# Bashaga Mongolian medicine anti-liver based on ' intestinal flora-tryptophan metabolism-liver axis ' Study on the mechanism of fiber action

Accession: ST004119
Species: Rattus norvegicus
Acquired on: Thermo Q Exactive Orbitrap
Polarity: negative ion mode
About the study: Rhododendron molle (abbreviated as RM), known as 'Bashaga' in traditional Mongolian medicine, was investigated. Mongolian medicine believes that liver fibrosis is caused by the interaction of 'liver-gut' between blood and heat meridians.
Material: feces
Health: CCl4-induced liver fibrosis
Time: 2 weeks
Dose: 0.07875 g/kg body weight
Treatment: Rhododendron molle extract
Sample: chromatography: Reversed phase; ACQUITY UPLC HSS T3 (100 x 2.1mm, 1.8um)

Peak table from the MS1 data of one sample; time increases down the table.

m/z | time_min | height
242.9432 | 7.60 | 6.8e4
166.8908 | 7.60 | 4.7e4
425.2581 | 7.60 | 4.7e4
142.8674 | 7.60 | 4.5e4
232.8583 | 7.60 | 4.4e4
737.4144 | 7.60 | 4.1e4
517.3161 | 7.60 | 3.6e4
329.2155 | 7.64 | 2.3e5
291.1602 | 7.64 | 1.4e5
527.3040 | 7.64 | 9.2e4
341.2696 | 7.64 | 7.6e4
239.9032 | 7.64 | 5.9e4
511.3275 | 7.64 | 5.6e4
211.9460 | 7.64 | 5.1e4
551.2683 | 7.64 | 4.3e4
326.1875 | 7.64 | 3.4e4
163.0026 | 7.64 | 3.1e4
521.2938 | 7.68 | 4.9e5
272.2312 | 7.68 | 4.8e5
396.0923 | 7.68 | 3.8e5
371.1528 | 7.68 | 2.8e5
277.1443 | 7.68 | 2.3e5
347.2227 | 7.68 | 1.5e5
481.2623 | 7.68 | 1.4e5
432.0692 | 7.68 | 1.1e5
529.3171 | 7.68 | 1.0e5
402.2683 | 7.68 | 8.6e4
123.9007 | 7.68 | 8.3e4
215.8797 | 7.68 | 7.1e4
605.2438 | 7.68 | 6.7e4
525.2891 | 7.68 | 6.3e4
647.3607 | 7.68 | 6.2e4
144.9421 | 7.68 | 5.9e4
423.1115 | 7.68 | 5.3e4
513.2889 | 7.68 | 5.0e4
166.8321 | 7.68 | 4.4e4
553.3189 | 7.68 | 4.4e4
913.5175 | 7.68 | 4.2e4
477.3582 | 7.71 | 2.9e5
255.2321 | 7.71 | 2.4e5
